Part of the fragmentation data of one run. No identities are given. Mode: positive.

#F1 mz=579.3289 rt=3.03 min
89.1014 (6)  102.0631 (46)  111.0670 (10)  113.0539 (10)  117.0862 (8)
122.0411 (8)  124.0779 (22)  131.0647 (13)  133.0813 (100)  134.0835 (8)
138.0286 (8)  142.0848 (6)  144.0716 (15)  146.0888 (18)  155.0936 (27)
166.0835 (18)  168.0996 (10)  175.0886 (7)  176.0902 (8)  177.1053 (58)
178.1089 (9)  188.0935 (8)  193.0765 (8)  210.1071 (9)  221.1293 (16)
270.0622 (8)  279.1143 (8)  283.1633 (8)  325.1619 (7)  393.1991 (7)
405.0731 (6)  416.0014 (6)  447.2073 (7)  525.2789 (6)  551.2892 (7)
563.2325 (7)

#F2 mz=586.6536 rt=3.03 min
102.0659 (23)  117.0899 (8)  124.0776 (32)  129.0990 (11)  133.0820 (61)
144.0712 (38)  146.0883 (22)  155.0954 (18)  160.0443 (13)  166.0815 (20)
168.0988 (13)  177.1067 (56)  178.1101 (10)  182.0512 (9)  187.1376 (9)
188.0937 (11)  190.1138 (11)  199.1180 (12)  210.1052 (9)  221.1325 (29)
229.1467 (10)  239.1431 (11)  254.1360 (11)  343.1523 (100)  375.1807 (11)
393.1909 (8)  437.2345 (15)  465.2057 (10)  479.2231 (8)  557.9976 (17)
584.6289 (13)  584.9665 (14)

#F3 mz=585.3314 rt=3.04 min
102.0642 (45)  120.0783 (17)  124.0767 (35)  131.0638 (31)  133.0809 (98)
134.0856 (40)  144.0714 (65)  146.0900 (26)  155.0957 (26)  166.0839 (49)
175.0893 (18)  177.1070 (65)  178.1086 (19)  188.0957 (17)  221.1303 (22)
225.0333 (16)  261.1346 (19)  267.1108 (19)  276.0948 (16)  289.9934 (16)
297.1602 (16)  319.1000 (16)  343.1537 (100)  391.1806 (19)  393.1983 (21)
394.2042 (19)  466.3145 (19)  481.2473 (21)  525.2621 (18)  557.9980 (58)
570.2949 (19)

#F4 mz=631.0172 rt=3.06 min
102.0630 (34)  111.0675 (16)  124.0776 (23)  131.0640 (12)  133.0812 (100)
134.0854 (12)  135.0504 (12)  136.0757 (11)  137.0536 (14)  144.0730 (64)
146.0885 (9)  166.0872 (20)  171.0284 (13)  175.0920 (17)  177.1080 (54)
205.0046 (12)  211.1230 (10)  221.1305 (25)  272.0867 (9)  299.1863 (9)
336.2306 (10)  385.9893 (9)  387.1761 (9)  442.0009 (9)  442.9124 (9)
463.2375 (15)  471.2414 (13)  479.2285 (9)  525.2711 (12)  595.3232 (9)
598.7935 (9)  613.3206 (15)

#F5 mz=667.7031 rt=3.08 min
102.0630 (30)  113.0537 (11)  117.0838 (10)  124.0747 (16)  125.0827 (11)
129.0933 (10)  130.9738 (7)  131.0641 (13)  133.0800 (100)  134.0810 (9)
135.0819 (7)  137.0495 (10)  143.0603 (7)  144.0695 (19)  146.0854 (26)
155.0919 (19)  161.1061 (8)  166.0806 (11)  174.0681 (8)  177.1022 (51)
178.1086 (13)  188.0937 (9)  199.0898 (8)  199.1128 (13)  210.1039 (11)
219.0763 (7)  221.1297 (14)  229.1100 (9)  257.0925 (7)  369.1653 (11)
375.1708 (8)  479.2250 (7)  525.2582 (8)  533.0380 (7)  621.9994 (14)
665.6786 (7)

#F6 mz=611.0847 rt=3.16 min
89.0560 (4)  102.0620 (65)  111.0681 (6)  113.0524 (5)  117.0847 (12)
124.0739 (56)  125.0754 (4)  131.0609 (6)  133.0786 (100)  134.0833 (9)
144.0694 (24)  146.0853 (26)  155.0903 (16)  164.0852 (4)  166.0794 (15)
168.0987 (8)  174.0634 (4)  175.0890 (5)  177.1025 (56)  178.1072 (8)
182.0446 (5)  188.0924 (7)  190.1102 (8)  199.0862 (4)  199.1129 (7)
210.1030 (9)  221.1245 (14)  232.1178 (5)  240.0966 (6)  243.1086 (5)
265.1507 (4)  284.1224 (5)  349.1631 (5)  393.1906 (7)  437.2124 (6)
523.2326 (5)

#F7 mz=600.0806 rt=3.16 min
95.0652 (4)  102.0627 (37)  112.0454 (4)  117.0833 (5)  121.0613 (4)
124.0739 (33)  124.9933 (6)  131.0653 (8)  133.0787 (100)  134.0814 (13)
143.0836 (3)  144.0681 (9)  146.0351 (4)  146.0870 (23)  155.0884 (20)
164.1015 (4)  166.0803 (15)  168.0962 (9)  174.0627 (10)  175.0884 (7)
177.1024 (44)  188.0946 (12)  204.0653 (5)  218.0862 (5)  221.1242 (7)
222.1327 (6)  223.1425 (4)  232.1148 (5)  262.1122 (6)  276.1404 (6)
277.0809 (6)  287.1272 (3)  315.0544 (4)  393.1885 (5)  452.1935 (5)
557.9899 (4)

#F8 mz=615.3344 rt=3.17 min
102.0616 (34)  103.0622 (8)  117.0872 (5)  124.0741 (27)  124.9900 (5)
133.0787 (100)  134.0820 (9)  138.0235 (12)  144.0698 (31)  146.0855 (28)
147.0300 (8)  149.0763 (6)  155.0892 (15)  157.0766 (5)  166.0818 (19)
168.0973 (10)  175.0847 (8)  177.1022 (57)  178.1071 (8)  182.0481 (5)
188.0924 (17)  190.1105 (6)  196.0752 (6)  207.1248 (5)  210.1050 (9)
212.1196 (5)  221.1259 (15)  233.0576 (6)  265.1520 (5)  435.1932 (6)
437.2124 (8)  481.2382 (8)  525.2563 (5)  569.2845 (5)  570.2832 (5)
611.2928 (8)

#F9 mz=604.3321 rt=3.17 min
102.0647 (30)  117.0857 (18)  122.0573 (16)  124.0732 (36)  129.0378 (12)
133.0785 (100)  134.0817 (18)  144.0672 (37)  146.0846 (64)  149.0772 (11)
152.0480 (22)  155.0899 (19)  166.0792 (30)  168.0982 (28)  177.1024 (77)
178.1042 (15)  182.0473 (28)  187.0998 (13)  188.0929 (28)  192.0879 (20)
199.0811 (16)  201.1060 (11)  214.0269 (14)  221.1195 (24)  227.0581 (17)
233.0550 (16)  240.0961 (16)  261.0749 (12)  262.0567 (11)  268.0908 (12)
337.9587 (11)  353.1693 (15)  354.1388 (12)  393.1859 (13)  481.2297 (16)
525.2550 (13)

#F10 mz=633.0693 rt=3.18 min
102.0573 (49)  111.0628 (4)  113.0481 (7)  115.0639 (4)  117.0787 (11)
123.0324 (3)  124.0676 (40)  131.0554 (8)  133.0721 (100)  134.0737 (7)
144.0621 (15)  146.0789 (26)  152.0437 (4)  155.0826 (18)  159.0844 (4)
161.1014 (4)  165.0585 (3)  166.0718 (9)  168.0910 (4)  174.0528 (4)
175.0783 (10)  177.0945 (48)  178.0967 (5)  188.0837 (4)  195.0999 (5)
196.0673 (6)  199.1030 (6)  210.0947 (4)  221.1167 (10)  265.1370 (5)
272.0861 (3)  331.1386 (4)  415.2148 (4)  463.2047 (3)  481.2126 (4)
525.2313 (4)

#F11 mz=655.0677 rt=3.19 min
102.0573 (36)  111.0625 (8)  113.0491 (5)  117.0799 (5)  124.0685 (36)
131.0550 (5)  133.0724 (100)  134.0751 (11)  137.0474 (4)  138.0171 (4)
144.0620 (27)  146.0794 (30)  155.0827 (24)  159.0837 (5)  160.0290 (5)
166.0716 (21)  168.0893 (12)  174.0538 (5)  175.0777 (5)  177.0941 (57)
178.0979 (8)  182.0380 (3)  188.0835 (12)  199.1040 (5)  210.0941 (7)
221.1146 (15)  254.1164 (4)  265.1373 (6)  277.0718 (3)  287.1163 (4)
309.1582 (3)  393.1671 (4)  437.1918 (6)  481.2146 (4)  613.2773 (4)
614.2784 (4)

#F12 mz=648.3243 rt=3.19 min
102.0567 (65)  111.0614 (5)  113.0492 (6)  115.0621 (5)  117.0805 (6)
124.0679 (38)  131.0563 (7)  133.0720 (100)  134.0757 (8)  137.0478 (7)
144.0619 (33)  146.0787 (42)  147.0231 (5)  151.0443 (5)  152.0461 (6)
155.0821 (14)  159.0839 (7)  160.0270 (5)  166.0736 (21)  168.0885 (11)
175.0754 (9)  177.0937 (96)  188.0833 (10)  190.0986 (8)  193.0923 (8)
199.0745 (5)  199.1026 (7)  210.0951 (8)  221.1144 (16)  309.1585 (5)
349.1477 (7)  393.1632 (8)  463.2023 (8)  481.2139 (10)  525.2343 (8)
613.2729 (5)

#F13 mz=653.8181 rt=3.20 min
89.0504 (2)  102.0572 (37)  111.0625 (5)  113.0485 (4)  115.0629 (5)
117.0786 (7)  124.0680 (48)  125.0676 (3)  131.0558 (4)  133.0726 (100)
134.0759 (5)  144.0629 (14)  146.0785 (28)  149.0668 (3)  155.0828 (21)
159.0830 (4)  160.0286 (3)  166.0733 (15)  168.0900 (4)  175.0773 (7)
177.0936 (47)  178.0969 (3)  182.0373 (4)  188.0829 (7)  199.1054 (8)
204.0501 (3)  210.0952 (4)  219.1031 (3)  221.1160 (10)  232.1057 (4)
265.1364 (4)  327.1647 (3)  349.1440 (2)  437.1884 (5)  438.1892 (3)
481.2073 (4)

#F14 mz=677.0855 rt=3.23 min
102.0562 (54)  111.0602 (7)  113.0478 (5)  117.0790 (4)  124.0679 (41)
131.0536 (6)  133.0721 (100)  134.0746 (10)  144.0616 (16)  146.0779 (27)
147.0786 (4)  148.0229 (4)  155.0816 (32)  159.0829 (6)  160.0296 (4)
166.0698 (10)  168.0904 (18)  175.0743 (7)  177.0928 (70)  178.0950 (8)
182.0381 (4)  188.0849 (8)  190.0983 (6)  193.0884 (5)  196.0606 (7)
199.1048 (6)  205.0109 (4)  210.0950 (5)  219.0956 (5)  221.1120 (16)
232.1023 (6)  277.0645 (4)  287.1175 (4)  307.1444 (4)  353.1725 (4)
437.1857 (6)

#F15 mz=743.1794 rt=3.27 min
89.0582 (3)  102.0653 (45)  111.0709 (5)  113.0563 (6)  115.0739 (3)
117.0884 (7)  124.0775 (49)  131.0664 (6)  133.0829 (100)  134.0852 (8)
137.0593 (3)  139.0297 (3)  144.0731 (8)  146.0897 (39)  155.0946 (19)
157.0817 (4)  159.0980 (6)  166.0854 (7)  168.1016 (10)  174.0686 (3)
175.0915 (9)  177.1078 (55)  178.1110 (4)  182.0539 (3)  188.0969 (5)
190.1136 (5)  199.0877 (3)  199.1195 (10)  210.1116 (5)  221.1315 (19)
222.1376 (3)  243.1449 (3)  265.1566 (3)  309.1836 (3)  371.2177 (4)
657.3565 (3)

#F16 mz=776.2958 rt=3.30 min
89.0693 (4)  102.0779 (43)  111.0821 (6)  113.0702 (4)  115.0870 (6)
117.1030 (6)  124.0930 (42)  131.0831 (5)  133.0988 (100)  134.1031 (6)
144.0913 (8)  146.1084 (32)  147.0534 (5)  147.1116 (3)  155.1145 (13)
159.1166 (3)  160.0613 (3)  166.1081 (8)  168.1218 (14)  175.1132 (8)
177.1044 (3)  177.1295 (50)  178.1328 (12)  188.1210 (6)  189.7773 (3)
190.1377 (4)  199.1459 (12)  221.1595 (13)  222.1625 (3)  243.1821 (3)
254.1645 (3)  265.1916 (6)  292.1654 (3)  416.2638 (3)  613.3912 (2)
746.4990 (3)

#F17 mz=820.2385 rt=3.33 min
102.0669 (46)  111.0730 (4)  113.0597 (6)  115.0752 (7)  117.0908 (9)
124.0795 (44)  131.0683 (6)  133.0853 (100)  134.0881 (6)  138.0314 (3)
144.0755 (16)  146.0927 (33)  155.0981 (24)  159.1004 (6)  166.0872 (8)
168.1056 (11)  174.0751 (4)  175.0920 (7)  177.1111 (69)  178.1142 (6)
182.0588 (2)  188.1022 (10)  190.1195 (5)  196.0850 (3)  199.1240 (6)
210.1135 (3)  212.1314 (4)  219.1183 (4)  221.1371 (17)  222.1382 (3)
232.1279 (4)  265.1628 (5)  283.1706 (3)  309.1883 (3)  327.2015 (2)
701.3960 (3)

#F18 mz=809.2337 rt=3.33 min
102.0669 (38)  111.0735 (9)  113.0574 (8)  115.0766 (8)  117.0901 (12)
124.0791 (62)  131.0692 (14)  133.0845 (100)  134.0900 (8)  137.0621 (7)
144.0748 (20)  146.0925 (42)  147.0358 (5)  155.0976 (25)  157.0831 (5)
159.0993 (7)  161.1187 (5)  166.0887 (12)  168.1052 (18)  174.0717 (5)
175.0942 (10)  177.1106 (65)  178.1162 (10)  184.0733 (4)  188.1015 (8)
190.1181 (7)  199.1221 (15)  204.0679 (6)  210.1189 (5)  212.1291 (7)
219.1220 (7)  221.1373 (14)  254.1437 (4)  283.1735 (7)  581.3129 (4)
789.4382 (5)

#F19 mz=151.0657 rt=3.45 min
74.0101 (2)  76.8950 (3)  91.0490 (54)  92.0534 (17)  93.0578 (3)
93.9920 (3)  103.0485 (27)  104.0506 (11)  105.0636 (100)  105.1015 (2)
106.0668 (18)  107.0795 (25)  108.0830 (4)  120.0741 (3)  123.0732 (4)
130.0823 (2)  133.0574 (26)  133.0993 (2)  134.0608 (4)  138.9967 (2)

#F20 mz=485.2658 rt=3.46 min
102.0636 (12)  113.0510 (11)  123.0369 (12)  131.0658 (12)  133.0550 (15)
137.0468 (10)  139.0444 (12)  145.0993 (12)  155.0916 (10)  158.0313 (10)
161.0339 (11)  164.0368 (11)  170.1077 (13)  174.0579 (13)  177.0788 (14)
182.0489 (14)  189.0097 (60)  205.2369 (11)  207.0189 (100)  225.0318 (57)
226.0305 (11)  235.1272 (16)  243.0383 (67)  251.8551 (12)  253.1216 (12)
293.0029 (11)  295.1725 (12)  331.1964 (13)  334.1062 (11)  339.0711 (30)
353.1718 (13)  357.0766 (17)  357.0990 (12)  406.1856 (10)  449.9660 (12)
483.2538 (10)

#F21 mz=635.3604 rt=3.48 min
102.0626 (48)  115.0702 (10)  124.0760 (40)  133.0806 (100)  138.0268 (8)
144.0708 (38)  146.0877 (34)  147.0910 (9)  152.0529 (9)  155.0933 (13)
159.0919 (9)  160.0380 (16)  166.0815 (44)  168.0986 (13)  174.0629 (22)
175.0838 (10)  177.1047 (90)  178.1071 (9)  188.0944 (40)  190.1128 (9)
199.0904 (12)  210.1041 (27)  221.1294 (14)  232.1202 (12)  233.0614 (17)
240.1013 (8)  243.1076 (9)  251.0688 (9)  254.1320 (17)  277.0850 (11)
393.1958 (9)  419.2074 (9)  525.2653 (8)  567.2676 (8)  569.2884 (8)
613.3176 (14)

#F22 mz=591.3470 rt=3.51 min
102.0659 (59)  114.0850 (12)  124.0799 (39)  131.0675 (14)  133.0829 (100)
137.0312 (11)  137.0582 (11)  139.0490 (14)  144.0721 (26)  146.0899 (31)
152.0716 (11)  155.0975 (25)  160.0430 (14)  166.0857 (26)  168.1008 (42)
174.0668 (11)  175.0876 (15)  177.1068 (71)  178.1081 (11)  182.0576 (15)
188.0969 (15)  196.0811 (15)  208.7541 (11)  221.1293 (13)  225.0167 (11)
233.0622 (17)  240.0418 (12)  249.0371 (11)  250.7968 (11)  251.0796 (12)
277.0909 (16)  305.1472 (11)  375.1950 (14)  437.2318 (19)  481.2623 (15)
558.2773 (11)

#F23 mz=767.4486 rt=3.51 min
102.0648 (18)  123.9740 (17)  124.0771 (27)  133.0829 (100)  137.0592 (33)
144.0737 (64)  146.0889 (51)  166.0891 (36)  168.1031 (26)  174.0707 (25)
175.1022 (17)  177.1071 (77)  178.1136 (22)  182.0630 (18)  188.1009 (42)
199.1160 (24)  204.0618 (17)  210.1129 (25)  221.1126 (28)  244.0993 (20)
267.1405 (18)  270.8832 (16)  271.1450 (17)  279.8193 (21)  280.0411 (18)
328.1539 (25)  353.7613 (16)  369.1855 (24)  373.1755 (18)  411.2772 (17)
423.2261 (17)  439.7458 (16)  453.9857 (18)  595.3206 (18)  615.3459 (19)
760.8794 (19)

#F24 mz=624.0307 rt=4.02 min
393.9684 (3)  455.9851 (2)  475.9911 (3)  477.9883 (5)  540.0043 (11)
558.0129 (4)  622.0285 (100)  624.0302 (2)

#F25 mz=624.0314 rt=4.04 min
331.9518 (2)  393.9678 (3)  413.9751 (2)  415.9696 (2)  455.9856 (3)
475.9909 (3)  477.9877 (5)  540.0043 (12)  558.0142 (5)  622.0281 (100)

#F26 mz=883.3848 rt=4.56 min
125.0226 (3)  137.1286 (3)  219.1301 (3)  221.9995 (3)  242.0976 (3)
242.9457 (3)  245.0789 (3)  252.8728 (3)  257.2441 (3)  283.0736 (3)
301.2970 (3)  303.1163 (3)  328.0685 (3)  351.0423 (3)  360.1242 (3)
369.1159 (3)  383.1440 (3)  393.1614 (3)  395.1227 (3)  430.8893 (3)
451.1701 (5)  453.1851 (100)  454.1903 (36)  455.1934 (13)  457.0892 (3)
469.6517 (3)  488.1337 (3)  509.1588 (3)  542.9836 (3)  549.2872 (3)
622.0592 (3)  655.1613 (3)  791.6703 (3)  803.1772 (3)  823.2204 (3)
850.4003 (3)

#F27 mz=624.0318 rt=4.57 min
393.9684 (3)  455.9849 (2)  475.9914 (3)  477.9872 (6)  540.0048 (11)
558.0144 (4)  622.0286 (100)  624.0294 (2)

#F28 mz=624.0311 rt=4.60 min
393.9685 (3)  413.9749 (2)  455.9867 (2)  475.9922 (3)  477.9859 (5)
540.0047 (12)  558.0151 (4)  622.0280 (100)  624.0309 (3)

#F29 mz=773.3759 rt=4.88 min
175.0139 (8)  231.0753 (7)  249.0880 (2)  275.0662 (8)  331.1292 (100)
332.1301 (19)  333.1343 (3)  387.1917 (78)  388.1945 (15)  389.1967 (3)
437.1901 (6)

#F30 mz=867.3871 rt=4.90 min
102.0645 (4)  126.0627 (4)  137.0588 (3)  151.8740 (3)  162.0684 (3)
198.0393 (4)  223.0938 (3)  239.1714 (3)  315.3659 (3)  340.1417 (4)
358.1128 (3)  395.1663 (3)  415.3932 (3)  425.1281 (4)  435.2247 (6)
437.1909 (66)  438.1934 (23)  439.2046 (4)  439.9981 (3)  452.9002 (3)
453.1667 (100)  454.1743 (25)  455.1605 (15)  455.4801 (3)  455.9554 (4)
456.1649 (4)  457.1958 (6)  458.2162 (3)  458.2928 (4)  461.6522 (3)
468.1066 (4)  477.2641 (3)  484.2505 (3)  486.0982 (3)  496.2037 (3)
616.8301 (4)

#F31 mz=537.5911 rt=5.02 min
112.9927 (33)  118.0202 (45)  119.0852 (100)  135.1064 (32)  137.1008 (36)
143.0028 (32)  144.9966 (39)  148.9935 (37)  154.9966 (64)  169.0488 (36)
169.1771 (32)  184.0724 (64)  197.0782 (32)  203.0272 (35)  223.0285 (34)
234.0652 (34)  236.0950 (32)  236.2416 (35)  246.9989 (32)  252.9237 (53)
254.0810 (37)  296.0926 (33)  304.0742 (39)  305.0698 (39)  323.2405 (32)
331.9903 (39)  351.1505 (35)  351.1803 (32)  387.0879 (32)  391.9761 (34)
393.9621 (32)  437.1911 (38)  438.1955 (63)  453.1577 (46)  475.1040 (32)
525.2383 (34)

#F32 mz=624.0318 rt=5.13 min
393.9691 (3)  455.9867 (2)  475.9916 (3)  477.9870 (5)  540.0037 (12)
558.0139 (5)  622.0284 (100)  624.0308 (3)

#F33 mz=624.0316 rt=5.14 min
393.9694 (3)  455.9853 (2)  475.9923 (3)  477.9872 (5)  540.0051 (11)
558.0132 (4)  622.0283 (100)  624.0308 (3)

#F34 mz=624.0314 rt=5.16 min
393.9692 (4)  455.9857 (2)  475.9907 (3)  477.9874 (5)  540.0039 (12)
558.0150 (4)  622.0282 (100)  624.0298 (2)

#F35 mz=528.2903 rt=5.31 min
109.0998 (16)  111.0415 (10)  116.0462 (10)  129.0540 (38)  134.0670 (7)
142.0240 (19)  153.1211 (9)  155.1041 (30)  155.1397 (8)  157.0851 (56)
168.0410 (8)  168.1738 (11)  173.1151 (15)  180.1375 (17)  184.1650 (9)
185.1150 (8)  196.1298 (10)  197.0413 (28)  198.0441 (9)  198.1483 (11)
199.1294 (8)  200.1373 (9)  208.1690 (7)  211.1336 (9)  214.1429 (15)
228.1317 (8)  229.1411 (100)  230.1459 (27)  245.1397 (10)  254.1711 (14)
257.1737 (13)  278.1132 (9)  296.1211 (8)  334.1392 (12)  352.1507 (18)
469.1441 (8)

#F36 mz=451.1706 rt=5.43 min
67.9449 (4)  95.0853 (5)  109.0979 (4)  120.0894 (4)  125.0940 (4)
126.1320 (4)  127.0736 (4)  133.0626 (5)  135.1147 (5)  140.0750 (4)
154.8823 (3)  168.0982 (5)  172.0383 (5)  175.0208 (5)  184.0702 (4)
190.0131 (4)  195.0688 (4)  201.0808 (3)  216.0662 (4)  249.1130 (4)
252.0551 (4)  271.1132 (4)  277.8841 (4)  280.2619 (4)  282.2837 (6)
307.1148 (3)  309.9115 (4)  311.2545 (8)  312.2518 (11)  313.2658 (4)
315.1897 (4)  336.2124 (4)  353.0492 (4)  403.6679 (3)  449.2692 (3)
451.1702 (100)

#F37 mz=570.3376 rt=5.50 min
55.9202 (3)  98.9875 (4)  101.9260 (4)  104.1065 (6)  107.0397 (4)
124.9993 (5)  130.0576 (3)  146.0950 (4)  158.0390 (4)  166.0592 (6)
182.9709 (3)  184.0718 (100)  185.0748 (4)  190.1171 (4)  222.0866 (7)
226.9013 (3)  229.1369 (3)  234.9054 (4)  238.0959 (6)  239.0893 (6)
256.0936 (6)  271.1523 (4)  282.2798 (4)  299.1089 (16)  309.9358 (3)
312.1173 (15)  319.1910 (4)  340.1487 (5)  367.1939 (4)  368.1841 (3)
382.1978 (3)  387.0410 (4)  412.2099 (12)  413.2448 (3)  473.1903 (7)
540.0014 (4)

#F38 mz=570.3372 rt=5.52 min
99.0785 (11)  104.1049 (12)  112.9917 (11)  114.0888 (13)  117.9641 (11)
140.0691 (18)  141.0719 (11)  149.0943 (11)  155.1025 (11)  163.0163 (14)
168.1007 (11)  184.0720 (100)  185.0759 (18)  195.1298 (11)  196.0973 (10)
206.1576 (11)  211.1044 (14)  225.1378 (16)  237.0735 (11)  239.1623 (12)
240.1316 (13)  251.1595 (11)  263.0795 (11)  269.0974 (11)  293.9656 (12)
295.9661 (11)  312.1207 (23)  312.1550 (12)  313.2687 (51)  339.2077 (17)
341.2573 (11)  355.0726 (11)  394.1516 (13)  454.1704 (12)  473.2043 (11)
483.2540 (11)

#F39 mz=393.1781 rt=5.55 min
98.9954 (5)  101.9903 (4)  110.0800 (5)  121.0585 (4)  123.0446 (5)
149.0226 (4)  150.0302 (4)  152.0186 (4)  152.1142 (4)  158.9984 (4)
173.9966 (4)  177.0224 (4)  184.0742 (4)  186.0092 (4)  192.9567 (4)
217.9284 (4)  229.0864 (4)  229.9236 (4)  259.8941 (4)  263.1569 (5)
269.9394 (4)  270.1027 (4)  288.9939 (5)  291.1437 (4)  295.1836 (4)
297.8602 (6)  297.9975 (5)  311.1619 (4)  319.1509 (5)  328.1552 (5)
333.2049 (5)  343.1952 (4)  349.1829 (4)  393.1787 (100)

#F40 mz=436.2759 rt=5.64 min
95.0823 (4)  98.9818 (9)  113.1173 (5)  121.0244 (4)  123.1129 (5)
133.1070 (6)  147.1187 (4)  149.1305 (5)  155.0105 (10)  159.0770 (5)
164.0797 (5)  168.1170 (5)  180.0762 (4)  197.0037 (5)  208.1007 (4)
225.1269 (4)  227.0817 (6)  251.9356 (4)  264.0674 (4)  264.2630 (100)
265.2680 (20)  266.2652 (5)  282.2762 (37)  283.1311 (4)  283.2758 (9)
284.2807 (6)  303.1117 (4)  311.6602 (5)  320.1960 (4)  325.0910 (4)
344.8002 (4)  362.2445 (18)  405.1585 (4)  418.2616 (13)  433.1740 (4)
436.2749 (13)

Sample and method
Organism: Homo sapiens
Acquired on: maXis
Material: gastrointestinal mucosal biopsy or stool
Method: organic extract, maXis
Study: Human dataset
